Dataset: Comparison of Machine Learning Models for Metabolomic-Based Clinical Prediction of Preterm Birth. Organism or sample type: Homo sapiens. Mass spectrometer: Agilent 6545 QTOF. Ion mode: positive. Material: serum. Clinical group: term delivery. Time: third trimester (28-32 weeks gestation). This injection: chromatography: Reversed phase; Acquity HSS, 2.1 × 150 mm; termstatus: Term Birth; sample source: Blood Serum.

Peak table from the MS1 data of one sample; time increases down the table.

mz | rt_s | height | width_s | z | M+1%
179.068 | 270 | 2.0e3 | 5 | - | -
552.806 | 270 | 1.4e3 | 11 | 1 | 33
153.091 | 270 | 9.0e2 | 9 | - | -
344.194 | 270 | 8.0e2 | 5 | - | -
583.824 | 270 | 6.3e2 | 11 | - | -
194.115 | 271 | 1.2e3 | 4 | - | -
193.997 | 271 | 6.1e2 | 18 | - | -
561.811 | 272 | 1.1e3 | 11 | - | -
608.340 | 272 | 1.8e3 | 16 | - | -
560.807 | 272 | 5.9e2 | 17 | - | -
566.329 | 272 | 3.6e3 | 11 | 1 | 33
197.115 | 272 | 2.7e3 | 4 | 1 | 13
530.824 | 272 | 9.8e2 | 11 | - | -
191.029 | 272 | 9.6e2 | 3 | - | -
541.815 | 272 | 7.7e2 | 10 | 2 | 68
857.487 | 272 | 7.7e2 | 9 | 1 | 61
186.112 | 272 | 7.4e2 | 4 | - | -
985.570 | 273 | 1.7e3 | 16 | 1 | 63
166.086 | 273 | 1.4e3 | 4 | - | -
129.091 | 273 | 1.3e3 | 5 | - | -
511.287 | 273 | 1.1e3 | 13 | - | -
227.088 | 273 | 9.7e2 | 12 | - | -
495.240 | 273 | 1.1e3 | 3 | - | -
553.308 | 273 | 1.1e3 | 12 | - | -
111.080 | 273 | 9.5e2 | 7 | - | -
123.044 | 273 | 6.9e2 | 4 | - | -
731.408 | 273 | 6.9e2 | 12 | - | -
617.345 | 273 | 1.2e3 | 10 | 2 | 66
608.841 | 273 | 9.5e2 | 9 | 2 | 82
289.157 | 273 | 7.3e2 | 5 | - | -
170.118 | 274 | 1.3e3 | 3 | - | -
959.555 | 274 | 1.0e3 | 23 | - | -
531.325 | 274 | 6.9e2 | 13 | - | -
142.122 | 274 | 6.0e2 | 3 | - | -
269.098 | 274 | 2.7e3 | 3 | 1 | 14
248.125 | 274 | 1.3e3 | 3 | - | -
386.203 | 274 | 2.6e3 | 4 | 1 | 23
180.102 | 274 | 7.3e2 | 3 | - | -
588.373 | 275 | 2.8e3 | 4 | 1 | 31
253.140 | 275 | 1.7e3 | 5 | - | -
213.073 | 275 | 1.3e3 | 4 | - | -
224.127 | 275 | 1.2e3 | 3 | - | -
313.664 | 275 | 8.1e2 | 4 | 2 | 46
294.691 | 275 | 1.1e3 | 4 | 2 | 41
695.332 | 275 | 6.0e2 | 4 | - | -
257.136 | 276 | 1.7e3 | 4 | 1 | 20
358.209 | 276 | 1.5e3 | 4 | - | -
196.096 | 276 | 8.8e2 | 4 | - | -
283.163 | 276 | 6.0e2 | 3 | - | -
929.545 | 276 | 3.6e3 | 12 | 1 | 49
586.357 | 276 | 9.6e2 | 14 | 2 | 62
121.101 | 276 | 6.2e2 | 6 | - | -
123.081 | 276 | 1.8e3 | 6 | - | -
237.160 | 276 | 7.6e2 | 3 | - | -
770.833 | 276 | 6.1e2 | 4 | 2 | 81
255.119 | 277 | 2.2e3 | 6 | - | -
199.131 | 277 | 1.8e3 | 4 | - | -
273.130 | 277 | 1.6e3 | 7 | - | -
347.166 | 277 | 2.1e3 | 7 | 1 | 19
402.235 | 277 | 1.9e3 | 4 | - | -
118.051 | 277 | 1.1e3 | 4 | - | -
481.275 | 277 | 7.3e2 | 4 | - | -
104.044 | 277 | 3.4e3 | 4 | - | -
58.065 | 277 | 2.8e3 | 4 | - | -
138.062 | 277 | 1.7e3 | 5 | - | -
251.146 | 277 | 1.6e3 | 2 | - | -
245.086 | 277 | 1.2e3 | 4 | - | -
337.211 | 277 | 7.7e2 | 3 | - | -
239.070 | 278 | 4.1e3 | 4 | 1 | 13
97.065 | 278 | 1.1e3 | 9 | - | -
83.530 | 278 | 6.3e2 | 4 | - | -
265.103 | 278 | 1.7e3 | 4 | - | -
143.061 | 278 | 7.8e2 | 5 | - | -
393.181 | 278 | 6.6e2 | 3 | - | -
114.091 | 278 | 6.2e2 | 4 | - | -
249.109 | 278 | 3.3e3 | 7 | 1 | 17
135.080 | 278 | 9.4e2 | 5 | - | -
453.342 | 278 | 8.1e2 | 3 | - | -
221.078 | 279 | 2.8e3 | 5 | 1 | 9
451.249 | 279 | 1.5e3 | 3 | - | -
469.277 | 279 | 9.0e2 | 7 | - | -
192.101 | 279 | 1.9e3 | 3 | - | -
203.044 | 279 | 1.1e3 | 3 | - | -
252.159 | 279 | 7.0e2 | 3 | - | -
241.140 | 279 | 6.7e2 | 3 | - | -
139.075 | 280 | 1.4e3 | 5 | - | -
663.874 | 280 | 1.2e3 | 14 | 2 | 80
234.121 | 280 | 9.4e2 | 5 | - | -
137.096 | 280 | 8.4e2 | 7 | - | -
263.125 | 280 | 7.5e2 | 4 | - | -
195.099 | 280 | 4.6e3 | 5 | 1 | 12
307.099 | 280 | 7.9e2 | 3 | - | -
641.892 | 280 | 7.4e2 | 11 | 2 | 70
183.063 | 280 | 1.6e3 | 4 | - | -
622.355 | 280 | 8.5e2 | 20 | - | -
205.044 | 280 | 6.9e2 | 3 | - | -
233.114 | 281 | 2.5e3 | 4 | - | -
931.542 | 281 | 6.3e2 | 15 | - | -
279.119 | 281 | 8.1e2 | 7 | - | -
670.881 | 281 | 5.8e2 | 12 | - | -
615.346 | 281 | 6.7e2 | 18 | - | -
350.224 | 282 | 1.4e3 | 9 | 2 | 32
291.080 | 282 | 1.1e3 | 3 | - | -
699.440 | 282 | 8.9e2 | 11 | - | -
283.151 | 282 | 3.5e3 | 6 | 1 | 12
163.549 | 282 | 2.8e3 | 4 | - | -
719.408 | 282 | 1.7e3 | 16 | 2 | 69
257.135 | 282 | 1.6e3 | 3 | - | -
283.007 | 282 | 8.8e2 | 3 | - | -
285.004 | 282 | 8.5e2 | 3 | - | -
261.156 | 282 | 8.2e2 | 3 | - | -
671.876 | 282 | 6.3e2 | 20 | 2 | 79
531.800 | 282 | 6.0e2 | 10 | 2 | 89
169.085 | 282 | 1.9e3 | 3 | - | -
143.117 | 282 | 1.5e3 | 3 | - | -
250.143 | 282 | 1.4e3 | 3 | - | -
211.057 | 282 | 1.3e3 | 4 | - | -
672.879 | 282 | 1.1e3 | 13 | 2 | 71
189.053 | 282 | 6.1e2 | 4 | - | -
386.203 | 283 | 3.1e3 | 3 | 1 | 23
213.073 | 283 | 1.7e3 | 3 | - | -
728.413 | 283 | 1.6e3 | 9 | 2 | 63
143.036 | 283 | 1.4e3 | 3 | - | -
289.101 | 283 | 9.0e2 | 4 | - | -
736.441 | 283 | 1.8e3 | 18 | - | -
223.111 | 283 | 1.8e3 | 3 | - | -
211.131 | 283 | 1.7e3 | 4 | - | -
335.135 | 283 | 1.7e3 | 3 | - | -
789.463 | 283 | 8.8e2 | 18 | - | -
727.411 | 283 | 7.5e2 | 11 | 2 | 71
697.424 | 283 | 6.1e2 | 12 | - | -
734.421 | 283 | 5.9e2 | 21 | - | -
120.081 | 283 | 4.8e3 | 3 | - | -
569.313 | 283 | 4.0e3 | 3 | 1 | 20
103.054 | 283 | 6.5e2 | 3 | - | -
805.960 | 283 | 6.2e2 | 15 | 1 | 57
784.449 | 284 | 1.2e3 | 11 | 2 | 53
265.120 | 284 | 1.4e3 | 3 | - | -
775.445 | 284 | 1.4e3 | 11 | - | -
301.161 | 284 | 5.8e2 | 9 | - | -
219.099 | 284 | 8.6e2 | 8 | - | -
782.945 | 284 | 7.3e2 | 12 | 2 | 77
830.476 | 285 | 1.5e3 | 11 | - | -
216.099 | 285 | 7.6e2 | 3 | - | -
806.460 | 285 | 7.1e2 | 12 | - | -
608.757 | 285 | 6.5e2 | 3 | 2 | 63
343.135 | 285 | 7.2e2 | 4 | - | -
726.415 | 285 | 6.9e2 | 13 | 2 | 79
597.765 | 285 | 6.9e2 | 3 | 2 | 59
383.130 | 285 | 3.5e3 | 4 | 1 | 16
774.942 | 285 | 1.2e3 | 11 | 1 | 55
783.947 | 285 | 1.2e3 | 11 | - | -
238.143 | 285 | 1.0e3 | 4 | - | -
283.114 | 285 | 1.0e3 | 9 | - | -
677.397 | 286 | 2.6e3 | 12 | 1 | 38
253.140 | 286 | 2.5e3 | 7 | 1 | 14
592.345 | 286 | 9.7e2 | 10 | 1 | 49
643.371 | 286 | 6.6e2 | 11 | - | -
416.750 | 286 | 6.2e2 | 13 | 2 | 54
361.148 | 286 | 5.9e2 | 4 | - | -
414.235 | 286 | 1.1e3 | 19 | 1 | 31
838.479 | 286 | 8.3e2 | 14 | - | -
587.336 | 286 | 8.2e2 | 11 | - | -
406.260 | 286 | 6.3e2 | 11 | - | -
839.481 | 286 | 1.3e3 | 11 | 2 | 85
525.739 | 286 | 7.8e2 | 3 | - | -
242.107 | 287 | 9.5e2 | 8 | - | -
495.275 | 287 | 7.9e2 | 4 | - | -
234.148 | 287 | 6.9e2 | 3 | - | -
363.478 | 287 | 6.1e2 | 3 | 3 | 42
209.114 | 287 | 4.0e3 | 7 | 1 | 11
405.759 | 287 | 1.1e3 | 11 | - | -
830.978 | 287 | 1.1e3 | 11 | 2 | 77
132.039 | 287 | 6.7e2 | 3 | - | -
255.119 | 287 | 2.7e3 | 6 | - | -
121.088 | 287 | 2.0e3 | 4 | - | -
847.507 | 287 | 1.3e3 | 18 | - | -
231.099 | 287 | 9.2e2 | 7 | - | -
261.068 | 287 | 7.6e2 | 4 | - | -
273.159 | 287 | 6.2e2 | 3 | - | -
391.192 | 288 | 1.6e3 | 6 | 1 | 17
126.593 | 288 | 8.8e2 | 4 | - | -
189.050 | 288 | 7.9e2 | 5 | - | -
267.156 | 288 | 6.9e2 | 8 | - | -
791.456 | 288 | 6.1e2 | 15 | 2 | 52
642.870 | 288 | 6.0e2 | 12 | - | -
894.014 | 288 | 5.9e2 | 16 | 2 | 99
269.135 | 288 | 4.7e3 | 5 | - | -
666.270 | 288 | 2.5e3 | 3 | 2 | 57
655.279 | 288 | 1.8e3 | 4 | 2 | 62
345.151 | 288 | 1.2e3 | 4 | - | -
674.252 | 288 | 8.0e2 | 3 | 2 | 82
887.014 | 288 | 6.5e2 | 14 | 2 | 80
840.484 | 288 | 6.3e2 | 12 | - | -
838.978 | 288 | 5.9e2 | 11 | - | -
161.057 | 288 | 3.4e3 | 3 | - | -
950.549 | 288 | 1.0e3 | 12 | - | -
227.088 | 288 | 9.0e2 | 10 | - | -
120.044 | 288 | 7.5e2 | 3 | - | -
306.205 | 289 | 2.3e3 | 3 | 1 | 17
